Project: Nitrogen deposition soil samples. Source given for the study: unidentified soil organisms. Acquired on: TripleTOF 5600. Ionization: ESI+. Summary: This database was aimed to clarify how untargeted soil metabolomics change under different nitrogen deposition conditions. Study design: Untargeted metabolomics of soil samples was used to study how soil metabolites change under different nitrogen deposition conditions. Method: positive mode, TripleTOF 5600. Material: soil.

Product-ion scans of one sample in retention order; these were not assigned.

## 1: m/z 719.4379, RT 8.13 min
289.1545 100
666.6050 27
702.4061 24
258.1361 20
702.6196 16
385.3274 7
401.3508 6
684.6195 5
402.3522 5
384.3218 5
719.4274 3
684.4528 3
684.4772 3
257.1213 3

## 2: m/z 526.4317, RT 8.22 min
327.2018 100
526.4257 53
89.0605 52
133.0853 39
177.1117 24
509.3977 15
239.1503 10
45.0364 9
221.1424 6
491.4231 5
87.0465 4
93.0675 3
509.3655 3
113.0938 3

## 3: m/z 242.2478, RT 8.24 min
242.2444 100
88.0753 21
102.0913 15
43.0567 9
57.0722 8
116.1089 4
41.0412 4
71.0529 2
71.0892 2

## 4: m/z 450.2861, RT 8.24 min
133.0649 100
181.0842 53
147.0786 34
107.0484 28
163.0792 17
135.0806 16
165.0944 13
117.0896 12
197.0788 9
91.0553 8
223.1235 7
119.0864 4
105.0703 3
79.0595 3
313.1419 3

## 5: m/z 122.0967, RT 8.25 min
122.0965 100
106.0648 25
79.0556 25
77.0397 23
107.0743 15
120.0807 7
53.0408 5
81.0711 4
65.0409 4
66.0481 3
92.0503 3
80.0494 2
51.0257 2
43.0552 2
78.0353 2
67.0425 2
50.0187 1
78.0425 1

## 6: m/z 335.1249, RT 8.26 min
335.1227 100
95.0883 7
80.0515 2

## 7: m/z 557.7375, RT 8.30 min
280.2605 100
263.2379 86
245.2285 72
278.2520 54
261.2197 52
303.2584 48
417.8633 38
291.2395 31
149.0213 28
182.1714 25
189.1699 19
135.1177 16
280.2837 15
69.0773 11
243.2073 11
57.0717 10
107.0876 7
95.0868 7

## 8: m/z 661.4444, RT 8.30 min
336.1862 100
661.4537 69
382.1835 57
336.1691 30
170.0121 25
334.1712 22
184.0266 14
382.2019 13
335.1855 11
332.1552 8
292.1291 8
238.0777 7
236.0595 7
212.0591 7
297.2025 5
240.0924 5
382.2244 3
382.3128 3

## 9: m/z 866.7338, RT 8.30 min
447.8485 100
337.1908 89
587.9678 82
587.4819 76
591.5309 62
336.1870 58
813.5223 48
448.3516 44
263.2339 37
337.2051 20
606.5698 18
337.1641 18
280.2648 16
446.8570 15
795.6041 14
727.1069 13
170.1564 13
338.1971 9

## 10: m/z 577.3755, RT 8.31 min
280.2659 100
298.2776 83
281.2670 80
264.2463 45
263.2365 32
289.1925 27
120.0804 24
281.2786 23
114.1313 21
297.2840 21
261.1957 19
246.2207 19
261.1855 13
179.1812 11
81.0737 5

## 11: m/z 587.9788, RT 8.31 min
337.1822 100
339.1922 82
263.2393 49
172.0090 42
337.2036 41
336.1844 37
447.8473 34
448.3496 34
279.2631 34
184.0280 33
123.1210 27
338.2060 26
240.0989 25
338.1828 22
97.0675 20
448.8372 17
128.1070 14
121.0637 13

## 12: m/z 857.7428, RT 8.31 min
299.2354 100
438.8670 84
578.4878 51
578.9966 41
437.2703 24
439.3628 20
438.8463 16
289.1913 11
299.7357 10
839.5199 7
299.7513 7
578.4677 5

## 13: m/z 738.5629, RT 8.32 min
315.2282 100
459.3009 14
333.2367 12
459.3189 9
441.2990 5
280.2596 4
149.1293 3
245.1561 3
721.4968 2
703.5133 2
191.1035 2
125.1360 2
227.1480 2
219.2092 2

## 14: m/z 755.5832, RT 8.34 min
315.2298 100
459.3091 64
476.2749 20
263.2353 10
476.3047 8
333.2388 8
702.5254 8
476.3340 6
476.3555 6
203.1798 4
191.1058 4
97.1009 4
133.0683 3
440.3684 2

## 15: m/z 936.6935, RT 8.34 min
545.3105 100
527.3008 99
489.2437 92
471.2416 81
639.4129 58
657.4373 54
433.1802 49
323.1822 47
601.3804 47
267.1232 40
415.1770 29
657.4047 26
936.7024 24
591.4234 22
323.2026 14
657.3574 13
459.2956 11
478.3197 9

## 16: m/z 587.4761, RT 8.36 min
337.1893 100
448.3315 19
336.1776 12
336.1959 12
184.0222 9
109.1004 7
170.0143 6
108.0532 5
123.1186 4

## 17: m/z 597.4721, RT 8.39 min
318.2189 100
475.2977 9
245.2254 7
281.2500 4
264.2463 4
456.3660 4
137.0950 2
280.2553 2

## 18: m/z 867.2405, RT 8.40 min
337.1888 100
587.9763 69
587.4738 40
448.3549 39
727.6176 25
336.1768 25
447.8474 23
588.4728 22
338.2001 20
448.8683 14
339.1882 12
339.2059 10
262.2314 10
728.1015 7
170.1523 7
279.2613 7
126.0920 6
307.2275 6

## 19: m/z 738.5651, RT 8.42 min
315.2314 100
333.2428 64
459.3096 17
441.3334 8
459.3725 5
191.1044 5
149.1325 5
280.2608 5
245.1524 3
738.5706 3
121.0992 3
227.1420 3
205.1648 2
459.3312 2
441.3691 2
125.1346 2
219.2110 2

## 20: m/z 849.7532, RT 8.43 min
570.5001 100
571.0074 46
430.8725 40
291.2454 30
431.3743 10
570.4592 10
832.5112 9
571.4903 8
832.5717 6
291.7446 6
440.3971 6
571.0497 5
300.2536 4
570.5295 4
291.7629 4
280.2624 2
439.8865 2

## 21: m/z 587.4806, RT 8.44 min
337.1886 100
336.1789 16
307.7207 13
279.2538 11
198.0393 9
171.0133 7
262.2303 6
107.0859 6
184.0207 5
178.1731 5
308.2301 5
280.1455 5
236.1551 4
95.0834 4
111.0783 4
185.0394 4
81.0751 4
170.0137 4

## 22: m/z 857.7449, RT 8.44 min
299.2385 100
438.8661 92
578.4857 41
439.3656 32
299.7375 17
578.9902 17
578.5115 10
578.3281 6
804.5500 6
786.5592 6
559.3293 5
439.3844 4
718.1451 4
578.3960 2

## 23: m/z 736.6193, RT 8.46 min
280.2641 100
439.3475 51
263.2372 48
457.3408 29
411.3612 29
719.5176 18
457.2669 15
457.3112 15
245.2235 15
691.5231 13
701.4590 12
393.3275 11
163.1455 10
191.1832 9
457.2823 9
410.3312 9
700.4607 9
189.1653 8

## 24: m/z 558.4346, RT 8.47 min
558.4355 100
256.2622 31
280.2626 11
263.2354 7
149.0237 5
245.2281 5
279.1691 2
109.0997 1
268.2727 1
205.0831 1
184.1699 1
123.1148 1
128.1044 1
95.0854 1
102.0911 1
88.0755 1
67.0557 1
153.1259 1

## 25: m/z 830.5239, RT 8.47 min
830.5169 100
660.3968 51
256.2638 25
632.4146 18
547.3059 16
632.3864 10
812.5266 9
473.2263 8
250.0673 8
777.4276 7
378.1679 6
558.4421 6
777.5910 5
529.2842 4
222.0624 4
812.5386 4
660.4440 3
197.1610 3

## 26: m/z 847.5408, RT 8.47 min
660.4045 100
830.5162 92
847.5403 42
830.5634 40
829.5250 33
632.3821 28
632.4067 18
568.3479 10
548.2676 9
547.3089 9
571.0196 7
267.1819 7
812.6071 6
802.5324 6
794.5258 6
121.0977 3

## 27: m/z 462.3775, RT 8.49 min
427.3375 100
409.3296 51
353.3006 16
335.2994 11
307.3042 7
81.0719 4
121.1036 4
135.1186 4
95.0852 4
149.1300 4
335.2809 3
71.0887 3
109.1007 3
317.2823 3
107.0894 3
151.1478 3
69.0711 3
83.0843 3

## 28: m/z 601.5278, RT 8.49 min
305.2481 100
322.2774 69
322.2998 9
566.3531 8
95.0491 6
161.1334 4

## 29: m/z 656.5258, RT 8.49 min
377.2623 100
377.3148 22
603.4543 14
603.4283 9
81.0695 8
378.2807 5
302.2522 5
638.4057 5
109.1027 4
621.4627 2

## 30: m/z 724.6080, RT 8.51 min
427.3396 100
409.3294 62
724.5981 14
280.2647 9
263.2395 8
353.3080 8
335.2947 5
689.4958 4
445.3509 3
245.2235 3
307.3020 2
428.3494 2
317.2790 2
445.2746 2

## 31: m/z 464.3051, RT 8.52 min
411.3293 100
181.0919 93
429.3452 82
107.0473 71
135.0829 69
464.3059 64
428.2887 61
225.1629 59
95.0855 48
147.0815 48
163.0772 25
69.0712 25
133.0653 23
109.0966 21
111.0788 10

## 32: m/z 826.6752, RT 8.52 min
529.4094 100
455.3716 11
511.3964 10
381.3346 7
437.3615 6
363.3285 3

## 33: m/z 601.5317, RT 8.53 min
305.2456 100
322.2722 86
565.4540 12
179.1425 5
263.2411 4
245.2272 4
161.1334 4
280.2610 3
157.0988 3
583.3781 3
304.3009 3
135.1151 3
121.1023 3
249.1849 3
221.1523 2

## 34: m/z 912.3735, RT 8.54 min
877.3292 100
587.2090 19
841.3181 18
859.3239 18
569.1965 9
605.2092 7
895.3356 6
823.3013 4
633.4133 3
570.1988 3
571.2218 3
354.1831 2
912.3865 2
605.2316 2

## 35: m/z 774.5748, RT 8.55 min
495.3223 100
665.5840 94
384.3301 54
739.4819 28
194.1668 19
739.3765 19
302.2360 18
495.3666 15
388.2443 14
280.2529 12
371.2776 7
123.1143 4

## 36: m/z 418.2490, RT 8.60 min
201.1103 100
129.0541 38
401.1967 35
101.0596 28
111.0436 20
418.2517 18
46.0698 18
401.2156 18
329.1592 16
401.2251 12
97.0982 12
109.1102 6
383.3582 6
81.0690 5
69.0697 5
80.0502 4
147.0588 4
111.1133 3

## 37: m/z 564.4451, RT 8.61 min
529.4073 100
437.3568 32
455.3718 26
381.3314 15
363.3214 9
511.3908 9
511.4122 3
527.7551 3
335.3277 3
345.3185 3
121.1017 3
95.0863 2

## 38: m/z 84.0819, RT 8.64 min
42.0378 100
41.0431 17
43.0580 12
57.9385 10

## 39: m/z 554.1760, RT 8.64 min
355.0704 100
371.1024 70
266.9996 46
223.0641 34
281.0522 31
207.0327 24
73.0488 12
297.0832 10
265.0240 8
341.0184 7
519.3729 4
356.0764 2
355.0397 2
339.0394 2

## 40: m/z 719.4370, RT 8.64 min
702.4072 100
666.5986 68
684.3944 47
305.1503 39
702.6252 26
402.3550 22
653.3793 20
385.3320 17
701.5995 16
684.6133 13
420.2197 13
384.3285 12
683.5824 12
401.3437 11
281.0515 9
274.1396 9
702.3620 9
719.4338 8

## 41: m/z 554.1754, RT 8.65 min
355.0706 100
371.1005 68
281.0511 41
266.9994 39
223.0640 37
207.0299 23
73.0483 12
297.0778 7
341.0243 5
341.0060 3
147.0639 3
265.0186 2

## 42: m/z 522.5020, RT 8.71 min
394.8770 100
403.8810 38
267.2469 35
395.3778 29
256.2661 18
522.4957 14
267.1508 7
109.1047 6
522.5056 6
481.3278 6
278.2303 5
107.0894 3
80.0471 2

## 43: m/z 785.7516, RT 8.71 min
402.8631 100
530.4927 79
403.3653 51
275.2346 50
530.9828 16
530.9993 14
658.1374 14
278.2339 7
530.3181 3
530.4661 3
256.2635 2

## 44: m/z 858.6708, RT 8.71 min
603.4087 100
278.2437 21
858.6733 13
567.4477 7
585.4307 5
312.1796 5
823.5104 4
823.6018 3
172.0223 2
242.1057 2
348.1630 2
186.0523 2

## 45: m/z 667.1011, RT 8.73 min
256.2607 100
539.4776 75
567.4441 59
411.8552 35
411.3496 23
568.4479 21
312.1915 20
539.9758 18
312.1757 11
421.3501 10
412.3529 10
649.4967 10
257.2644 9
539.9929 9
537.7928 9
420.8500 8
386.3401 7
172.0281 7

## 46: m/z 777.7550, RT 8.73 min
522.5024 100
523.0010 48
394.8807 35
394.8654 11
395.3772 9
403.8841 7
256.2705 4
567.4469 3

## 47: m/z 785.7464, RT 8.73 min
530.4916 100
402.8639 59
275.2365 34
530.9946 33
403.3693 21
522.5068 20
394.8778 18
404.3831 13
403.8706 11
275.7500 5
395.3824 4
275.7341 3
522.9958 2
105.0704 2

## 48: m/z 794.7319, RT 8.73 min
539.4786 100
539.9736 57
256.2645 57
411.8498 53
567.4363 52
278.2442 44
410.8536 14
411.3595 14
777.5771 10
776.5848 10
257.2652 9
539.9990 8
411.3430 8
420.8595 7
283.2845 5
270.1397 4
567.4617 4
421.3385 4

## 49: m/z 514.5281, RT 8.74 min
258.2681 100
257.2649 75
259.2713 37
256.2631 20
88.0757 2

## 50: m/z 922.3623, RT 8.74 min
539.4750 100
869.5262 54
429.0856 38
256.2636 30
340.1893 26
338.1998 23
259.1715 20
227.1341 19
851.6122 18
117.0314 13
177.0538 12
667.4838 12
324.2245 11
887.6499 9
355.0694 6
261.0428 5

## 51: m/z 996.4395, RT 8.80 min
574.5309 100
575.0339 45
433.9000 40
434.4002 10
302.2734 10
442.8835 8
293.2630 7
282.2760 4
961.6917 3
581.5154 3

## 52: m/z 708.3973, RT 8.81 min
420.2439 100
427.3607 85
373.3427 19
409.3527 16
391.3490 15
280.1099 9
708.4009 5

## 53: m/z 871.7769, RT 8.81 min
449.8723 100
309.2395 62
590.5105 62
450.3792 26
309.7318 18
590.4439 17
308.7366 16
590.9933 14
591.0211 6
572.4324 6
282.2732 6
449.3632 5
336.1913 5

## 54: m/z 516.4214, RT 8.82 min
235.1555 100
151.0971 57
89.0645 36
207.1611 31
73.0278 28
282.2756 28
133.0908 25
235.1479 17
97.0699 5

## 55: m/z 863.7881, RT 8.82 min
441.8834 100
301.2509 77
582.5206 53
442.3880 31
583.0234 28
301.7563 26
282.2812 15
440.4901 5

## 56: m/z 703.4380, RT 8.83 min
289.1546 100
667.6090 54
258.1324 27
480.3005 21
686.4328 20
386.3344 17
668.6135 17
686.3992 11
608.3974 11
283.2838 9
385.3268 8
261.1703 7
398.2798 6
105.0663 4
132.0849 4
109.1039 3
402.3492 2

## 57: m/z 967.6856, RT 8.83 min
686.4180 100
289.1546 47
686.4708 18
658.4398 17
405.1717 15
626.3950 15
658.4121 14
422.2473 12
402.2628 12
398.2643 12
658.3967 12
686.3881 10
461.3094 6
187.1536 6
243.1074 5
384.3160 3

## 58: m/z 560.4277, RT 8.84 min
149.0222 100
279.1579 36
205.0851 23
251.1824 21
305.2629 10
279.1830 5
282.2773 2

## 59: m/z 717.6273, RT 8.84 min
681.5951 100
663.5790 73
384.3227 43
699.6001 27
401.3586 25
417.3521 22
399.3367 18
681.5618 12
382.3096 9
372.3335 7
400.3227 6
365.2800 5
122.0978 4
436.2870 3
355.3040 3
382.3232 3
105.0695 3
131.0841 3

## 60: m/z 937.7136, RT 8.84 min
656.4419 100
338.1976 56
739.5872 48
339.1979 23
739.6350 21
226.0754 12
203.1780 8
739.5675 8
375.1624 8
375.1870 8
155.9943 7
655.4393 5
339.1865 4
198.0407 3
